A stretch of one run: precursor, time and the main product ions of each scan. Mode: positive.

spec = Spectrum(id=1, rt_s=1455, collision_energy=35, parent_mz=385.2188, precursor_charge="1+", ms2={132.9834: 100, 176.8656: 2, 186.8214: 2, 223.1437: 3, 247.0106: 3, 253.9440: 3, 255.2200: 3, 265.0669: 13, 316.8202: 2, 367.1335: 14})

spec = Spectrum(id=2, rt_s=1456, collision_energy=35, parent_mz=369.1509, ms2={130.0168: 3, 133.0192: 100, 171.1798: 16, 181.1604: 9, 189.1680: 8, 191.2042: 6, 207.0907: 29, 219.1725: 3, 221.0694: 6, 228.9747: 5, 236.9819: 13, 249.2067: 6, 253.0023: 4, 269.0288: 5, 279.0712: 4, 281.2297: 5, 305.1960: 7, 323.2387: 7, 324.9048: 4, 326.2426: 19, 327.0606: 13, 332.8887: 16, 340.3952: 39, 341.3602: 15, 350.2693: 11, 351.0490: 20, 352.6844: 6, 360.2639: 10})

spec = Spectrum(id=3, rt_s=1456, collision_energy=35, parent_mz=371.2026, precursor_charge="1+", ms2={132.9900: 100, 146.9547: 4, 177.0792: 5, 183.0789: 4, 209.0844: 38, 239.1238: 10, 245.0309: 3, 283.2117: 4, 285.0177: 4, 327.1813: 3, 332.7115: 3, 335.2899: 5, 352.4196: 5, 353.2228: 10, 354.1402: 5, 355.2066: 8})

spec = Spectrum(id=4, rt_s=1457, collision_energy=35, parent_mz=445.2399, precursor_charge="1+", ms2={133.1360: 4, 151.0435: 100, 312.1201: 8, 312.9651: 35, 401.3431: 9})

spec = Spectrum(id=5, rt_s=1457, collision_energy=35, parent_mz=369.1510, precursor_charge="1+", ms2={117.0318: 5, 133.0631: 100, 171.1234: 24, 180.9895: 30, 189.0861: 49, 204.9655: 5, 207.1210: 73, 219.0807: 4, 221.1017: 25, 237.0498: 4, 238.8666: 4, 245.2772: 6, 255.1172: 7, 279.2232: 18, 291.2106: 5, 293.3208: 6, 310.0480: 9, 312.7431: 8, 322.2634: 4, 323.1458: 8, 325.2062: 15, 326.3378: 46, 327.2483: 34, 332.6898: 13, 340.3471: 51, 341.3959: 22, 350.3612: 28, 351.1297: 79})

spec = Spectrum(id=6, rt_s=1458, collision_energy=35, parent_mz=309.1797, ms2={130.9904: 4, 133.0688: 17, 175.1023: 2, 176.9668: 100, 186.9245: 7, 263.0724: 7, 273.1592: 2, 281.0770: 2, 291.1622: 25})

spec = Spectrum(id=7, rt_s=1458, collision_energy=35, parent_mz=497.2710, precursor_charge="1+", ms2={155.0618: 9, 167.0845: 12, 218.8582: 5, 236.9350: 16, 260.0168: 4, 277.9330: 7, 293.7553: 9, 312.3308: 9, 313.0633: 14, 317.6563: 14, 322.0795: 15, 330.0870: 8, 336.0570: 8, 347.9919: 9, 355.9065: 5, 369.1049: 6, 379.4094: 7, 383.4674: 6, 412.0229: 6, 418.0270: 9, 439.9185: 5, 454.3054: 7, 462.5639: 4, 466.7440: 8, 470.3372: 12, 480.0001: 100, 480.9044: 8, 485.4435: 11})

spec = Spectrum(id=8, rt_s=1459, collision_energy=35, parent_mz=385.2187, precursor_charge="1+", ms2={133.0294: 100, 252.9151: 5, 265.0957: 7, 367.2735: 9})

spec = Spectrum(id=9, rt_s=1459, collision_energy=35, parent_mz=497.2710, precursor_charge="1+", ms2={149.0417: 3, 163.0368: 4, 167.1105: 10, 219.2503: 2, 236.9949: 11, 295.1066: 3, 311.8734: 2, 312.8616: 9, 316.7693: 10, 321.0661: 21, 335.1924: 3, 346.2285: 8, 347.0970: 8, 349.0004: 2, 363.0115: 2, 365.0479: 6, 379.0425: 7, 453.1936: 4, 478.9208: 100, 487.8530: 3})

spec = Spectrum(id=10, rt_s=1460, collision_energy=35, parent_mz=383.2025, ms2={132.9735: 100, 221.0555: 3, 234.9545: 3, 251.3171: 3, 253.0015: 14, 293.0905: 3, 295.3143: 3, 318.9423: 2, 365.0225: 9, 374.0788: 7})

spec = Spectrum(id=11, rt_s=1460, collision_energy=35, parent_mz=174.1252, ms2={57.0217: 6, 59.9572: 40, 83.9026: 7, 87.9993: 3, 95.9937: 46, 96.8640: 33, 102.0929: 4, 113.9687: 100, 115.0563: 7, 118.0911: 16, 125.9671: 9, 128.0398: 31, 132.0994: 55, 137.8594: 16, 141.9911: 8, 144.8651: 26, 146.1321: 12, 152.9252: 18, 155.9740: 78, 158.1660: 6, 158.9359: 5})

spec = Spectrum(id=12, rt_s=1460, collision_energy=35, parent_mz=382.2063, ms2={132.1186: 49, 133.1414: 16, 145.0422: 19, 149.1238: 14, 177.1343: 10, 194.9538: 10, 197.8020: 13, 218.7462: 25, 234.2018: 45, 249.0532: 44, 249.9885: 59, 266.2563: 11, 267.8997: 10, 285.2070: 20, 294.1583: 19, 321.1610: 17, 322.8052: 25, 329.1190: 20, 335.6991: 47, 337.0327: 15, 340.0700: 18, 345.2215: 24, 354.3771: 71, 355.0863: 20, 356.1855: 25, 364.0243: 100, 364.9568: 41, 373.2105: 10})

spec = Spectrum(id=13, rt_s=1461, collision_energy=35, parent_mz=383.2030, ms2={133.0505: 100, 251.0349: 3, 252.9360: 8, 365.2110: 3})

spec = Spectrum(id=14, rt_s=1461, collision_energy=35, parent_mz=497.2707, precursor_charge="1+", ms2={148.9362: 3, 156.9620: 3, 167.0407: 7, 219.0144: 4, 237.2956: 8, 293.8282: 3, 295.0255: 3, 311.0544: 2, 312.7466: 13, 314.9615: 3, 321.1451: 21, 335.1199: 8, 346.6890: 6, 347.3391: 2, 363.0472: 2, 369.0696: 5, 377.1678: 3, 379.1155: 5, 406.7075: 4, 410.9978: 2, 460.7884: 2, 479.0424: 100, 480.1848: 3})

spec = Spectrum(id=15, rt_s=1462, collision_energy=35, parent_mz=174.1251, ms2={57.9600: 3, 59.9733: 10, 89.9700: 2, 95.8769: 21, 96.9644: 16, 98.9792: 2, 101.9925: 4, 109.9507: 5, 113.9546: 100, 116.0104: 4, 116.9858: 5, 126.0175: 9, 128.0534: 18, 130.0348: 9, 132.0615: 50, 142.9112: 3, 144.0787: 3, 145.1511: 5, 146.1110: 20, 146.8378: 2, 153.0050: 13, 153.9712: 3, 156.0824: 73, 159.0514: 7, 161.0895: 2})

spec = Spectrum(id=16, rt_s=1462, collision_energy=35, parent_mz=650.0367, ms2={221.2001: 19, 366.0765: 27, 371.1151: 49, 425.0792: 73, 427.9333: 23, 443.3381: 31, 473.1931: 15, 487.9902: 17, 517.5640: 100, 518.1868: 53, 529.3029: 51, 552.0969: 71, 561.1940: 25, 629.3757: 97, 631.2763: 47})

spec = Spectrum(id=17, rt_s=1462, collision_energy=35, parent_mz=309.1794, ms2={131.0849: 4, 132.9889: 18, 177.0274: 100, 187.1506: 8, 263.0711: 6, 291.1008: 28})

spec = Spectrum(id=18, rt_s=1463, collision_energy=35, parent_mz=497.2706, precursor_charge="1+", ms2={148.9977: 5, 151.0779: 3, 162.8739: 3, 167.0531: 7, 184.9679: 2, 233.2518: 2, 236.8579: 12, 275.1102: 4, 292.9078: 2, 312.7350: 9, 316.7127: 7, 321.1654: 22, 328.9354: 3, 335.3231: 5, 345.9406: 4, 346.9773: 4, 365.0244: 5, 368.7947: 4, 378.9754: 6, 407.1413: 3, 416.1203: 2, 453.4104: 3, 460.9583: 5, 478.4146: 24, 479.0666: 100})

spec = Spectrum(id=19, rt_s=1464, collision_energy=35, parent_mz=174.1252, ms2={59.9177: 12, 60.9278: 8, 84.1068: 6, 85.0919: 7, 96.0432: 12, 96.9772: 18, 99.1201: 3, 113.9456: 100, 114.9001: 18, 117.9495: 17, 126.0434: 14, 128.0997: 14, 133.0119: 3, 138.1235: 12, 141.9231: 6, 143.0115: 7, 143.9115: 4, 145.0721: 6, 146.1333: 21, 153.0307: 43, 156.0079: 66, 165.0986: 3})

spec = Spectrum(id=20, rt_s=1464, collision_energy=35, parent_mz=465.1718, ms2={153.0213: 2, 171.1031: 7, 315.2004: 8, 333.1909: 100, 447.2306: 9})

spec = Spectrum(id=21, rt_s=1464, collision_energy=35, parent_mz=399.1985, ms2={133.0441: 100, 201.0172: 7, 219.1668: 9, 235.1166: 5, 237.1865: 9, 267.0104: 3, 281.0853: 2, 353.1450: 4, 363.2326: 4, 371.3327: 4, 381.1066: 19, 382.0257: 4})

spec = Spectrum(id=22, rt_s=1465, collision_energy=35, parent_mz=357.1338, ms2={132.9793: 5, 177.0685: 40, 195.0619: 100, 225.0052: 11, 314.3471: 2, 321.0695: 5, 338.4090: 24, 339.3166: 11})

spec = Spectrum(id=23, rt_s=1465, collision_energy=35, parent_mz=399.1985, ms2={132.9958: 100, 168.9272: 2, 200.9305: 2, 203.1212: 5, 219.0308: 2, 237.1568: 10, 267.0493: 4, 312.9962: 2, 353.3562: 4, 380.7821: 7, 381.4509: 8})

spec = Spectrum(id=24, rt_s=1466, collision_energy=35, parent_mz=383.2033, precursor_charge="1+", ms2={132.9678: 100, 134.0531: 2, 265.1227: 5, 367.1413: 10})

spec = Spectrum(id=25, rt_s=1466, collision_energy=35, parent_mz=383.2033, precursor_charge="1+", ms2={132.0954: 17, 133.0447: 100, 134.0010: 62, 203.8584: 3, 222.2380: 3, 280.7204: 5, 294.0822: 5, 330.0039: 3, 366.0974: 10})

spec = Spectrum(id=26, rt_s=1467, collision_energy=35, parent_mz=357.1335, ms2={133.1413: 2, 177.0805: 33, 194.9867: 100, 225.0212: 11, 321.0421: 2, 338.3868: 17, 339.3322: 15})

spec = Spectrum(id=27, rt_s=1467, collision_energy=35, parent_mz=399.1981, ms2={133.0084: 100, 203.0211: 3, 237.0098: 3, 268.8044: 4, 353.0319: 3, 358.2071: 3, 380.7212: 2, 381.3669: 5})

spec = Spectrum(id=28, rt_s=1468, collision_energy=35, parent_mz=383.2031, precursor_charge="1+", ms2={131.9846: 7, 133.0045: 100, 134.0706: 53, 264.1234: 5, 365.9489: 8, 367.0898: 4})

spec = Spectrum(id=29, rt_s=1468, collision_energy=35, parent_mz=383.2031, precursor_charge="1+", ms2={132.9925: 100, 134.0974: 4, 253.1512: 2, 265.1464: 8, 349.1825: 4, 367.1396: 20})

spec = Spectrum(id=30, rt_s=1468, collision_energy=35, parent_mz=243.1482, ms2={84.9936: 19, 99.0188: 3, 129.0656: 27, 145.0378: 13, 159.0826: 3, 169.0665: 3, 197.0397: 100, 215.1144: 5, 225.0889: 7})

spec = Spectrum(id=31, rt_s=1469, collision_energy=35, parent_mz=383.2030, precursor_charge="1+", ms2={133.0057: 100, 133.9528: 65, 338.2173: 3, 339.0695: 3, 366.1068: 13})

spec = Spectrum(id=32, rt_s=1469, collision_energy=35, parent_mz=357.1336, ms2={177.0831: 33, 195.0612: 100, 225.1009: 7, 321.0624: 3, 338.3674: 20, 339.2705: 13})

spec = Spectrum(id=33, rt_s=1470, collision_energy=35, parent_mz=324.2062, ms2={212.1478: 4, 268.1316: 100})

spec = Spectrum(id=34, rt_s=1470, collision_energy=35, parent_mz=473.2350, ms2={133.0718: 23, 161.0933: 27, 163.0097: 7, 178.9639: 23, 221.1063: 27, 258.9554: 8, 264.9697: 19, 290.8653: 12, 293.2857: 9, 313.0600: 19, 321.2672: 12, 323.1392: 25, 325.0496: 13, 335.1223: 8, 337.0650: 14, 339.2862: 12, 340.6773: 17, 355.1186: 14, 370.1875: 10, 375.2069: 9, 385.1032: 10, 387.1008: 10, 426.9901: 8, 437.2794: 12, 454.6666: 20, 455.3342: 100, 456.3929: 11, 458.5579: 7})

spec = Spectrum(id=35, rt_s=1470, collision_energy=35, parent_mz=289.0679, ms2={89.0278: 8, 110.9273: 13, 115.1175: 6, 123.0284: 9, 144.9881: 8, 148.9759: 24, 155.1659: 17, 157.0888: 67, 161.0521: 23, 161.9388: 7, 167.0031: 11, 174.8766: 6, 178.9333: 10, 185.0849: 14, 199.1708: 20, 217.0962: 6, 219.1028: 7, 221.2135: 10, 223.0789: 6, 225.0485: 11, 229.1299: 23, 231.0959: 6, 234.9734: 7, 242.0233: 6, 242.8718: 19, 245.1315: 8, 252.9820: 16, 271.1775: 100})

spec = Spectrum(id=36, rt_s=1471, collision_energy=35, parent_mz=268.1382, ms2={88.9521: 100, 97.1082: 3, 133.0814: 2, 136.9809: 3, 138.0245: 2, 144.1055: 4, 170.1131: 9, 172.1190: 4, 179.0777: 2, 182.1414: 6, 195.1346: 2, 196.8486: 5, 212.1944: 3, 222.0657: 12, 223.2034: 4, 226.2068: 3, 227.0485: 4, 232.8860: 41, 236.2125: 3, 240.2120: 6, 250.0312: 87, 250.9040: 84, 251.9634: 3, 253.1200: 6})

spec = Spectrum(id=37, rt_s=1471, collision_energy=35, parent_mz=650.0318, ms2={241.0614: 16, 249.9901: 32, 364.2388: 15, 443.0694: 50, 444.9766: 33, 457.9601: 10, 484.2996: 23, 488.1642: 40, 517.4587: 25, 529.0508: 13, 631.1042: 100})

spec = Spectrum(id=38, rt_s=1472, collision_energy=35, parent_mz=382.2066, ms2={132.0921: 88, 137.0690: 9, 167.1641: 14, 169.0216: 8, 203.0406: 10, 207.0263: 13, 249.7256: 87, 262.1312: 10, 275.1858: 9, 292.2148: 8, 294.0363: 9, 303.8836: 10, 318.3784: 7, 320.3254: 4, 335.8489: 40, 341.2989: 14, 346.1538: 19, 347.1238: 9, 354.2577: 6, 359.0025: 6, 364.2450: 100, 365.1278: 32})

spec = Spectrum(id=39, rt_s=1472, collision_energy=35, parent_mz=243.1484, ms2={85.0444: 19, 99.0072: 4, 129.0746: 25, 145.0707: 14, 169.0889: 3, 197.0019: 100, 215.1497: 4, 225.1733: 9})

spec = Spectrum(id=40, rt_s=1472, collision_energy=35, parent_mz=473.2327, ms2={161.0957: 26, 177.1010: 7, 178.9125: 22, 221.1953: 7, 253.1288: 22, 265.0912: 33, 281.0858: 13, 293.3284: 9, 295.0201: 9, 306.6851: 6, 310.9526: 6, 313.2707: 35, 323.0266: 34, 339.2679: 17, 340.9043: 28, 350.9303: 7, 355.0333: 26, 357.2095: 13, 362.7964: 6, 383.0369: 14, 413.3108: 10, 425.1834: 15, 426.9507: 9, 428.1795: 6, 429.2937: 8, 437.0428: 14, 454.3445: 12, 455.2870: 100})

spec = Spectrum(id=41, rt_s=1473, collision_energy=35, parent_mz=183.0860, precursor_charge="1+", ms2={68.9245: 2, 110.9471: 2, 128.9570: 5, 137.0201: 11, 141.9464: 7, 147.0129: 35, 164.9356: 100})

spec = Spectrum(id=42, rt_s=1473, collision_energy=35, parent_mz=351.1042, ms2={134.9402: 2, 157.0444: 15, 160.1424: 3, 187.1002: 3, 195.1653: 4, 232.9069: 2, 248.7836: 6, 255.2469: 2, 256.9640: 5, 267.0860: 6, 279.1204: 5, 283.2927: 4, 287.1542: 3, 292.0494: 3, 305.1867: 15, 307.1220: 5, 315.0333: 4, 319.0992: 18, 320.7638: 3, 323.2605: 3, 333.1141: 100, 341.7054: 4})

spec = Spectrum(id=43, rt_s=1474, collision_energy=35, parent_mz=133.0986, ms2={87.0524: 100})

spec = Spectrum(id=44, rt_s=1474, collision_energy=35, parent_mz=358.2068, ms2={133.0889: 2, 151.0244: 100, 196.0919: 3, 312.3690: 7, 313.0128: 14, 314.3640: 5, 340.4182: 48})

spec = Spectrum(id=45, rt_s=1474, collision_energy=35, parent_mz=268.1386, ms2={88.9761: 69, 96.9873: 2, 137.0372: 2, 163.0259: 3, 170.0028: 6, 171.1538: 4, 175.0251: 3, 178.9119: 2, 182.1925: 3, 198.1815: 2, 209.1633: 3, 211.9997: 8, 222.2721: 4, 223.2016: 4, 224.2662: 6, 227.0938: 8, 231.2269: 2, 232.2745: 5, 232.9937: 27, 250.1055: 56, 250.7305: 100, 252.1767: 3, 258.8463: 3, 268.1373: 6})

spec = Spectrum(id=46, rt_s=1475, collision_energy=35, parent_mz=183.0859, ms2={128.9747: 5, 137.0812: 13, 141.9238: 6, 146.9916: 31, 164.9576: 100})

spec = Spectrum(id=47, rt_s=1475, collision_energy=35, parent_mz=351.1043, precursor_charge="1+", ms2={114.8969: 4, 133.0376: 6, 157.0633: 38, 186.9309: 7, 189.0670: 23, 200.9923: 3, 207.0078: 7, 214.9650: 3, 217.1830: 3, 228.9953: 3, 232.9367: 8, 251.2062: 8, 256.1751: 11, 257.0172: 4, 263.2106: 8, 267.1737: 3, 277.0427: 8, 288.9814: 5, 291.0634: 3, 292.2031: 5, 305.1185: 14, 307.2206: 7, 308.3299: 3, 315.2398: 12, 319.0302: 29, 332.6636: 14, 333.2729: 100, 341.7679: 4})

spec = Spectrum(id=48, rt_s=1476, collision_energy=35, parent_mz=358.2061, ms2={133.0381: 3, 151.0089: 100, 312.7693: 18})

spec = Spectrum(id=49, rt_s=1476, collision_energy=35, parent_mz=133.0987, ms2={86.9308: 100})

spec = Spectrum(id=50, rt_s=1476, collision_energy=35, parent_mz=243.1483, ms2={84.9083: 21, 99.0284: 3, 129.0742: 27, 145.0592: 15, 159.1157: 2, 165.0117: 5, 168.9415: 5, 196.1618: 2, 197.0497: 100, 202.0126: 4, 215.1563: 5, 225.0381: 22})

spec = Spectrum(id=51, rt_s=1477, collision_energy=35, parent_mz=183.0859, ms2={129.0501: 4, 137.0004: 15, 142.0096: 4, 147.0150: 23, 164.9343: 100})

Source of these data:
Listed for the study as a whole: Petroselinum crispum, blank sample
MS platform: LTQ-FT (Thermo Fisher Scientific)
Run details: organism: Petroselinum crispum; tissue: shoot; cultivar: Paramount; treatment: greenhouse grown, 15N labeled
Study: LC-MS analysis of parsley
Repository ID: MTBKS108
